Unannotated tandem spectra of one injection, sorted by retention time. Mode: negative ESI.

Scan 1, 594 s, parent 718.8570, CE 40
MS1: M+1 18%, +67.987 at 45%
mass: 78.9574 146.9597 166.0774 174.9550 242.9418 270.8099 310.9318 378.9165 695.0961
Height: 11 29 10 100 25 9 30 24 30

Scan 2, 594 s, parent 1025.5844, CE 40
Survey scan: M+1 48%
mass: 78.9578 96.9682 152.9947 167.1810 217.7953 217.8223 267.2330 560.2962 570.7831 1025.5851
Height: 63 6 100 4 26 24 59 26 4 26

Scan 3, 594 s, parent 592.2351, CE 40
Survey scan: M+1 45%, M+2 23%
mass: 64.0180 78.9577 152.9947 179.8912 196.8930 267.2334 279.2336 295.2651 573.0439 592.2350
Height: 14 100 85 17 27 77 40 15 14 54

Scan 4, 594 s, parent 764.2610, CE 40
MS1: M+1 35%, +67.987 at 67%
mass: 112.9845 218.1631 265.8217 266.7986 295.2632 492.3120 560.2995 597.8107
Height: 34 10 10 9 100 35 24 10

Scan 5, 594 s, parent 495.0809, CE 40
mass: 55.0301 78.9578 152.9947 227.0319 267.2329 297.2702
Height: 3 14 27 4 100 2

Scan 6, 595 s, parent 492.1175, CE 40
mass: 78.9578 214.0481 295.2641
Height: 4 2 100

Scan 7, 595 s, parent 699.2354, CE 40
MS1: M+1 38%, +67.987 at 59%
mass: 78.9575 112.9841 152.9947 222.9592 267.2332 290.9492 308.1396 310.9505 495.2730 520.2632
Height: 17 32 33 12 100 26 12 13 76 11

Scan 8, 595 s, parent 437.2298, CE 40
mass: 68.9759 78.9577 83.9785 165.9538 182.9605 268.2359 269.2126 269.2398 272.9961 437.2341
Height: 15 18 13 15 16 16 100 29 25 54

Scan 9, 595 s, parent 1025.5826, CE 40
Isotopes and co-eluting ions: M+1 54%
mass: 78.9578 96.9684 152.9946 218.8418 267.2325 560.2987 796.7082 909.4664 993.5575 1025.5928
Height: 65 8 100 32 46 26 4 4 6 30

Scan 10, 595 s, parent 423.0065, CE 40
mass: 78.9578 96.9683 110.9839 152.9948 153.9984 154.9989 218.8556 253.2173 254.2204 255.2230
Height: 76 7 5 100 21 5 10 21 63 9

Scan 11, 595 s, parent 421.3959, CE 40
mass: 78.9578 96.9682 110.9840 152.9949 167.0106 171.0053 185.0214 253.2171 254.2204 267.2320
Height: 62 5 4 100 4 3 2 74 5 3

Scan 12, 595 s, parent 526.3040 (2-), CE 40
mass: 78.9579 152.9944 267.2327 268.2379 295.2635 303.4556 526.3015 695.1957 757.3414 785.3768
Height: 28 61 100 7 92 8 41 8 8 8

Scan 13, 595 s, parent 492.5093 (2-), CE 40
mass: 78.9577 214.0482 295.2643 295.2932 296.2674
Height: 3 2 100 2 4

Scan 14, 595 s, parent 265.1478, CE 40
mass: 66.8815 96.9588 112.9846 178.9924 216.9891 220.9687 224.8617 224.8860 244.9835 265.1477
Height: 8 86 17 10 23 9 13 8 17 100

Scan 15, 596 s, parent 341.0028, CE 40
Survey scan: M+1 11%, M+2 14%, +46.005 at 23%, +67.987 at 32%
mass: 59.8973 65.9135 180.2081 183.0115 184.0150 216.9899 218.2772 236.9962 237.9646 300.9885
Height: 21 20 22 100 80 45 59 29 22 24

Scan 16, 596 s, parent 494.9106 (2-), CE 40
mass: 78.9578 152.9948 218.3015 227.0321 267.2329
Height: 9 25 3 4 100

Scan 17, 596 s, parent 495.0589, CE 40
mass: 55.0301 78.9578 152.9947 218.1272 227.0323 267.2328
Height: 3 13 27 4 4 100

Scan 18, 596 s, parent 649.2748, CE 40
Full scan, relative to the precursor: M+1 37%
mass: 78.9578 100.9323 115.9196 130.9428 152.9953 171.0051 218.0278 218.0532 267.2349 649.2734
Height: 88 11 35 21 44 34 19 100 14 23

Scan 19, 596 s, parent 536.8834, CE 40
mass: 78.9579 112.9845 152.9951 218.0158 218.0546 224.8497 224.8728 267.2326 297.2913 298.2941
Height: 43 79 60 53 88 45 39 48 100 62

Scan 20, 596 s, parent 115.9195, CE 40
mass: 99.9245 100.9246 115.9196
Height: 31 1 100

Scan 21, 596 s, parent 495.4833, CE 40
mass: 55.0300 78.9578 152.9948 227.0320 267.2330 268.2363
Height: 3 15 29 4 100 6

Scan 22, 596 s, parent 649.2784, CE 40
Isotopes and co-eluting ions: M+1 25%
mass: 78.9578 100.9326 104.9523 115.9194 130.9431 152.9946 171.0056 219.1340 219.1594 649.2784
Height: 100 16 17 29 29 59 45 15 76 34

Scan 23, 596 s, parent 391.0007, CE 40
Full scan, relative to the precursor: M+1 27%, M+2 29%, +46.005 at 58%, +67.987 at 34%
mass: 128.9969 167.8257 185.8807 239.1199 249.7507 266.9868
Height: 74 82 70 74 73 100

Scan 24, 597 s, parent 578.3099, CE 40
mass: 64.9671 78.9581 102.9554 112.9847 152.9948 267.2338 306.9203 474.5102 504.4709 578.3126
Height: 13 44 57 19 100 31 19 11 13 39

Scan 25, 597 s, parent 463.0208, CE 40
mass: 78.9580 141.1871 146.9379 227.2001 267.2328 290.9028 295.2642 334.6987 395.2212 413.6591
Height: 24 9 10 47 100 11 17 9 24 10

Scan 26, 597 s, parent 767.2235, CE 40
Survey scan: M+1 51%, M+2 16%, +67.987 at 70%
mass: 78.9579 112.9843 152.9946 218.7978 218.8241 227.0305 267.2330 310.9534 495.2715 563.2686
Height: 18 18 25 60 32 15 100 22 68 14

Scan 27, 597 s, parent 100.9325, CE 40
mass: 55.0371 83.9293 85.9996 100.9324
Height: 1 1 5 100

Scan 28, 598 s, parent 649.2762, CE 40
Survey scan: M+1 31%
mass: 78.9578 104.9531 112.9846 115.9196 130.9432 152.9948 171.0054 267.2323 507.8763 649.2812
Height: 100 19 18 28 36 59 32 12 12 28

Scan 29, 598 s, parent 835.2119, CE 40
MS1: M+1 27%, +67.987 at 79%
mass: 112.9842 152.9946 211.0546 267.2322 378.9408 495.2746 504.5284 674.6029 695.4965 795.5120
Height: 47 48 20 100 19 62 17 21 32 18

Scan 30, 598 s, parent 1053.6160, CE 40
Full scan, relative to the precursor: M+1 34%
mass: 78.9578 152.9946 239.7812 267.2333 295.2638 399.8825 560.3015 588.3352 695.5516 1053.6223
Height: 73 100 7 40 32 6 17 17 7 40

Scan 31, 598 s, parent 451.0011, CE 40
mass: 78.9579 110.9745 140.0106 196.0381 214.2570 224.8539 224.8762 253.2170 254.2212 282.9550
Height: 13 4 4 5 3 5 3 100 17 4

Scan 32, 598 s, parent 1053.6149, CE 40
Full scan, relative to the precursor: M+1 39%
mass: 78.9577 96.9685 127.8953 152.9945 220.2490 267.2322 295.2639 413.8931 560.3027 588.3287
Height: 74 7 5 100 30 27 24 6 16 11

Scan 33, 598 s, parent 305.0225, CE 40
mass: 146.9609 154.9910 174.9552 216.9875 218.9856 264.9906 273.1633 284.9961
Height: 72 18 100 31 22 57 22 43

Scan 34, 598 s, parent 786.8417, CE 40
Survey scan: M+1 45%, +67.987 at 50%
mass: 81.9815 146.9600 174.9552 217.9965 218.0239 242.9433 310.9314 378.9211
Height: 14 22 88 100 71 26 15 22

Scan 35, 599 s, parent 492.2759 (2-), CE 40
mass: 78.9578 140.0107 152.9945 196.0365 214.0483 218.2271 227.2010 267.2327 295.2639
Height: 6 2 4 3 3 8 3 13 100

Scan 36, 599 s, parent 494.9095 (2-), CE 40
mass: 78.9578 152.9947 227.0320 267.2329
Height: 7 22 4 100

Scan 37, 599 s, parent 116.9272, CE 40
mass: 99.9245 100.9247 116.9276
Height: 19 4 100

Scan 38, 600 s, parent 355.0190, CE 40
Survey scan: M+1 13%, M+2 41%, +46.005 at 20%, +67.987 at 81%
mass: 90.1110 109.0966 190.9911 243.7924 314.9846
Height: 74 78 98 71 100

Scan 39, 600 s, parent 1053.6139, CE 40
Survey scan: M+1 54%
mass: 78.9577 96.9687 152.9946 224.8524 224.8739 267.2336 295.2634 560.3027 588.3331 1053.6195
Height: 74 6 100 8 6 24 27 19 7 35

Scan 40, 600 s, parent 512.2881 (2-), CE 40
mass: 78.9577 152.9946 219.0255 267.2327 267.2655 268.2370 387.1731 512.2860 603.3433 757.3481
Height: 12 31 16 100 5 7 3 16 4 15

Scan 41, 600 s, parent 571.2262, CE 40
mass: 78.9578 118.1168 152.9944 267.2330 435.2508 454.3801 503.2392
Height: 11 8 8 100 46 7 19

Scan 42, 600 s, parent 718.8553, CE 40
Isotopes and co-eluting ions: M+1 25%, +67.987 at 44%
mass: 50.0418 146.9598 174.9550 242.9427 310.9317 378.9187 482.0328
Height: 10 36 100 31 23 33 12

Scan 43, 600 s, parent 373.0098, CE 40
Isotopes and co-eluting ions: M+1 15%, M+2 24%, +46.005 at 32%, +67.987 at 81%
mass: 82.1078 164.0848 167.0420 174.9551 224.8555 228.9884 248.9945 332.9914
Height: 50 48 53 53 73 63 100 81

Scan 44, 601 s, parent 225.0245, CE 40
mass: 148.9483 157.0115 204.9893 205.0288 217.9902 225.0253
Height: 7 10 26 9 100 41

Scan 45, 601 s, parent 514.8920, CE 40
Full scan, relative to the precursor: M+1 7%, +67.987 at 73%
mass: 78.9581 118.9645 137.1692 146.9599 174.9551 178.1360 239.7490 242.9429 274.7398 310.9328
Height: 5 5 5 46 100 5 4 44 5 13

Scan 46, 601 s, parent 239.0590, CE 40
mass: 74.9897 91.0210 102.9557 105.9252 112.9843 128.1005 190.9919 206.9958 223.0025 223.0280
Height: 7 10 47 3 4 2 3 3 4 100

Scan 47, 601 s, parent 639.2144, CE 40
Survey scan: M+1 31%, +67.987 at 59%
mass: 51.0533 78.9579 112.9844 152.9945 218.1167 218.1434 267.2328 435.2497 503.2392 601.0222
Height: 5 10 15 7 27 35 100 31 24 7

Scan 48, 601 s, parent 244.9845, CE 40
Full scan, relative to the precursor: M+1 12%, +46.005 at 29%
mass: 150.0582 176.9977 178.9907 180.9885 191.1348 198.9208 204.9888 224.8648 224.9961 244.9827
Height: 37 52 42 100 36 41 73 49 41 84

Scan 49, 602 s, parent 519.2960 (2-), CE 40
mass: 78.9579 134.0466 152.9945 167.0103 219.1018 219.1279 267.2328 268.2360 314.9865 771.3654
Height: 27 11 29 10 29 12 100 11 10 11

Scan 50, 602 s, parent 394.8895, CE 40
mass: 78.9577 102.9475 110.9841 146.9377 167.0108 185.0210 190.9281 227.2010
Height: 6 3 5 3 4 3 3 100

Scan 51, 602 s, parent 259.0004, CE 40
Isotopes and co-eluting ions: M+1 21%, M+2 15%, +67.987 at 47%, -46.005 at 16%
mass: 96.9246 102.9478 146.9377 154.9922 190.9280 191.0128 192.9887 238.9926 252.8342 259.0005
Height: 35 97 88 100 49 54 60 46 51 43

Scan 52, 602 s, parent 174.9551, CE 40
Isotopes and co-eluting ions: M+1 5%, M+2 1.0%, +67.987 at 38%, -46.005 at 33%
mass: 118.9650 146.9601 160.9757 174.9551
Height: 35 100 6 14

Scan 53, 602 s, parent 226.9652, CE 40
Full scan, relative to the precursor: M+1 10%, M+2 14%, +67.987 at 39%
mass: 70.9977 86.9925 102.9874 114.9874 130.9824 142.9915 158.9775 178.9916 206.9865 218.8307
Height: 6 13 16 14 86 9 100 5 5 30

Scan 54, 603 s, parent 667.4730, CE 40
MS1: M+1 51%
mass: 55.0343 100.9326 115.9193 130.9429 140.8898 147.8405 207.2234 230.2227
Height: 7 19 100 44 7 7 8 8

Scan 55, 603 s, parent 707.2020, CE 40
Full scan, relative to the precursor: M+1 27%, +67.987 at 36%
mass: 112.9839 184.0846 267.2325 435.2514 503.2377 565.8461
Height: 37 5 100 26 33 7

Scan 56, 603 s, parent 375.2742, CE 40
mass: 102.9556 112.9842 170.9434 224.8395 224.8629 238.9310 275.9604 314.9889 327.6977 348.8539
Height: 100 17 11 7 11 16 7 7 6 7

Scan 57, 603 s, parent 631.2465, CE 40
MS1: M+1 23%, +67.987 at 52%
mass: 63.9859 78.9579 112.9845 152.9951 154.9736 222.9606 267.2329 290.9485 358.9368 495.2745
Height: 12 19 44 30 19 19 100 33 18 50

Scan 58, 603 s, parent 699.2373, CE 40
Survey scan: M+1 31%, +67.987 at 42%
mass: 112.9845 152.9946 168.9874 267.2310 281.1938 290.9485 358.9309 442.2042 495.2721 652.8513
Height: 46 22 17 100 16 43 19 16 69 19

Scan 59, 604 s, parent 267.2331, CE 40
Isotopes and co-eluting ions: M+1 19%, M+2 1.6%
mass: 217.9227 267.2332
Height: 1 100

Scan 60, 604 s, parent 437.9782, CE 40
mass: 78.9579 110.9842 185.0216 267.2328 268.2363 269.2393 270.2426
Height: 6 3 3 55 52 100 8

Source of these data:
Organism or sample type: Edwardsiella tarda
MS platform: Agilent 6470A
Strain: ATCC 15947
Time: 5 h
Medium: M9 minimal medium
Treatment: exogenous L-arginine
Material: Bacterial cells
This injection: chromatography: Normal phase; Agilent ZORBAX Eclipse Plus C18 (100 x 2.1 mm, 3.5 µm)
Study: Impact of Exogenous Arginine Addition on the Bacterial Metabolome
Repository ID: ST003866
